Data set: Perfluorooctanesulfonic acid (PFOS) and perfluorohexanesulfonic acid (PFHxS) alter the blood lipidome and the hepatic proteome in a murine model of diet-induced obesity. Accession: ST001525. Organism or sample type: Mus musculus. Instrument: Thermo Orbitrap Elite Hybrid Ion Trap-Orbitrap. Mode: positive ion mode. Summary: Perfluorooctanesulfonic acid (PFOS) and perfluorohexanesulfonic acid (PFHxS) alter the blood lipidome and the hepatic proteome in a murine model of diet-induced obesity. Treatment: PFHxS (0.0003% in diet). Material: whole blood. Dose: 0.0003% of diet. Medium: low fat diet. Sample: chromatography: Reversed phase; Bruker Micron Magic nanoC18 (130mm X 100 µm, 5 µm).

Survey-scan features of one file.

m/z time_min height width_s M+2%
1082.258 1.02 7.3e5 69 15
806.569 1.02 6.1e5 77 -
686.181 1.02 3.4e5 32 43
713.106 1.02 2.5e5 40 -
681.134 1.02 1.7e5 40 -
734.569 1.08 1.4e6 84 11
387.193 1.08 1.1e6 19 -
778.211 1.08 3.7e5 22 -
744.589 1.08 2.0e5 73 -
788.617 1.14 1.6e6 81 -
1189.303 1.14 4.7e5 66 -
1263.323 1.14 4.7e5 62 -
608.363 1.14 3.3e5 32 -
779.211 1.14 3.1e5 24 -
1064.230 1.14 1.9e5 66 -
695.132 1.14 1.6e5 43 -
389.112 1.19 4.7e5 15 -
637.108 1.19 4.0e5 50 -
1022.237 1.19 3.1e5 62 48
859.183 1.19 1.1e5 33 -
538.538 1.19 1.0e5 36 -
412.094 1.26 1.7e7 15 -
413.091 1.26 9.1e6 40 -
425.109 1.26 4.9e6 43 -
755.154 1.26 2.1e5 35 -
577.106 1.26 1.5e5 39 -
1265.321 1.26 1.5e5 46 -
774.600 1.33 1.4e5 53 -
1037.269 1.39 6.1e6 62 87
561.111 1.39 4.1e6 18 22
914.193 1.39 1.1e6 80 -
789.620 1.39 7.5e5 94 -
725.164 1.39 7.2e5 73 43
521.118 1.39 6.2e5 84 -
1228.299 1.39 5.1e5 80 -
834.219 1.39 3.3e5 90 -
853.228 1.39 2.8e5 90 -
1190.302 1.39 2.7e5 59 -
727.143 1.39 2.3e5 80 -
787.125 1.39 2.0e5 53 -
797.182 1.39 1.9e5 32 -
753.613 1.39 1.9e5 94 -
1091.276 1.39 1.6e5 53 -
1062.253 1.39 1.3e5 24 -
760.585 1.45 2.8e7 94 10
786.600 1.45 7.2e6 91 -
1080.260 1.45 2.9e6 73 -
651.145 1.45 2.6e6 73 -
758.569 1.45 2.6e6 94 -
1185.306 1.45 1.1e6 70 101
947.219 1.45 1.1e6 56 79
1259.325 1.45 9.2e5 62 -
1225.299 1.45 7.0e5 77 -
1299.318 1.45 5.6e5 73 -
848.271 1.45 5.1e5 70 -
1021.236 1.45 3.2e5 66 -
807.572 1.45 3.2e5 81 -
1264.322 1.45 2.8e5 66 -
917.190 1.45 2.5e5 84 -
654.124 1.45 1.9e5 94 -
695.150 1.45 1.3e5 36 -
718.574 1.45 1.1e5 53 -
963.251 1.50 1.9e7 62 83
1111.287 1.50 5.3e6 52 99
667.176 1.50 3.1e6 69 38
889.232 1.50 2.4e6 63 61
741.195 1.50 1.1e6 87 -
711.127 1.50 3.9e5 55 46
873.200 1.50 3.1e5 73 55
1062.227 1.50 2.8e5 84 -
814.632 1.50 2.6e5 94 -
812.616 1.50 2.5e5 88 -
850.270 1.50 2.0e5 31 -
1095.255 1.50 1.8e5 31 97
1136.249 1.50 1.7e5 59 -
858.184 1.50 1.7e5 42 -
721.184 1.50 1.5e5 43 -
662.154 1.50 1.4e5 49 -
987.210 1.55 6.0e5 90 -
799.182 1.55 5.2e5 84 61
932.203 1.55 4.0e5 30 45
732.553 1.55 3.1e5 81 -
679.155 1.55 2.5e5 59 -
1230.298 1.55 1.7e5 66 -
1151.280 1.60 4.2e6 66 100
652.145 1.60 1.3e6 69 27
593.157 1.60 9.3e5 69 27
1227.298 1.60 7.4e5 80 -
763.592 1.60 4.9e5 94 -
653.125 1.60 4.3e5 63 -
931.203 1.60 3.7e5 41 -
637.093 1.60 3.5e5 98 -
697.361 1.60 2.1e5 94 -
736.432 1.60 1.9e5 58 -
741.388 1.60 1.6e5 70 -
485.113 1.65 1.3e8 13 24
445.120 1.65 2.6e7 17 18
355.070 1.65 2.2e7 13 15
376.259 1.65 1.7e7 13 -
430.088 1.65 9.2e6 13 -
633.150 1.65 8.6e6 34 26
431.086 1.65 6.3e6 13 -
463.131 1.65 4.2e6 17 17
689.158 1.65 4.1e6 81 34
373.098 1.65 3.1e6 17 -
524.371 1.65 2.4e6 30 -
1008.239 1.65 2.2e6 58 -
489.055 1.65 2.2e6 23 24
359.028 1.65 1.8e6 78 16
489.105 1.65 1.8e6 13 -
577.126 1.65 1.7e6 90 28
393.286 1.65 1.7e6 17 -
501.107 1.65 9.9e5 19 -
563.074 1.65 8.9e5 98 -
480.158 1.65 8.6e5 17 -
475.003 1.65 8.0e5 78 -
505.087 1.65 6.9e5 48 -
742.195 1.65 6.5e5 94 -
427.106 1.65 6.3e5 27 -
374.097 1.65 5.1e5 13 -
358.066 1.65 4.9e5 17 -
579.106 1.65 4.5e5 90 -
549.022 1.65 4.4e5 85 -
893.228 1.65 4.0e5 67 -
387.193 1.65 3.7e5 13 -
418.995 1.65 3.7e5 73 -
447.100 1.65 3.5e5 84 -
537.535 1.65 3.1e5 70 -
790.622 1.65 2.6e5 84 -
605.136 1.65 2.5e5 66 -
951.216 1.65 2.3e5 65 -
471.060 1.65 2.3e5 65 -
770.605 1.65 2.1e5 84 -
1059.296 1.65 2.0e5 48 -
623.041 1.65 1.9e5 98 -
476.307 1.65 1.9e5 13 -
728.143 1.65 1.6e5 34 -
499.128 1.72 4.9e6 52 21
929.224 1.72 4.4e6 70 65
815.213 1.72 2.8e6 94 54
573.147 1.72 9.4e5 66 31
709.148 1.72 5.4e5 73 -
373.080 1.72 3.4e5 41 -
647.166 1.72 3.3e5 62 -
911.216 1.72 3.3e5 52 -
455.120 1.72 3.1e5 24 -
785.146 1.72 2.8e5 51 -
756.552 1.72 2.6e5 94 -
560.328 1.72 2.6e5 62 -
753.174 1.72 2.2e5 77 -
565.054 1.72 2.2e5 84 -
520.333 1.72 2.0e5 66 -
785.589 1.72 1.9e5 66 -
711.111 1.72 1.9e5 66 -
639.072 1.72 1.7e5 90 -
684.203 1.76 5.8e7 48 47
635.129 1.76 4.6e6 14 27
628.195 1.76 4.2e6 47 33
781.187 1.76 3.0e6 94 45
1154.279 1.76 2.7e6 66 28
595.137 1.76 9.1e5 21 36
837.196 1.76 8.4e5 47 57
743.192 1.76 5.2e5 80 -
1059.250 1.76 4.8e5 83 64
849.272 1.76 3.9e5 70 -
910.216 1.76 3.0e5 48 -
522.117 1.76 2.4e5 88 -
603.157 1.76 2.3e5 35 -
711.145 1.76 2.1e5 94 -
607.391 1.76 2.0e5 46 -
1137.251 1.76 1.7e5 26 -
927.247 1.76 1.4e5 44 -
1003.243 1.82 2.5e7 58 80
980.278 1.82 1.9e7 41 -
924.269 1.82 1.0e7 41 61
1072.306 1.82 1.0e7 66 89
1054.296 1.82 2.9e6 48 73
985.233 1.82 1.6e6 55 66
808.583 1.82 1.1e6 84 -
1009.238 1.82 8.8e5 58 -
988.210 1.82 6.4e5 90 66
1087.322 1.82 4.9e5 55 60
1161.340 1.82 4.9e5 47 52
895.556 1.82 4.8e5 41 -
1017.258 1.82 4.7e5 54 -
1086.321 1.82 4.5e5 59 -
860.201 1.82 3.3e5 48 -
790.247 1.82 3.0e5 47 -
611.168 1.82 2.4e5 51 -
711.165 1.82 1.7e5 32 -
996.309 1.82 1.6e5 14 -
801.161 1.82 1.5e5 34 -
981.279 1.89 1.9e7 41 41
850.251 1.89 1.5e7 38 55
1146.325 1.89 1.5e7 44 100
832.240 1.89 1.3e7 38 52
765.156 1.89 6.5e6 38 43
776.232 1.89 6.0e6 35 41
908.238 1.89 4.0e6 59 58
1220.343 1.89 2.1e6 51 97
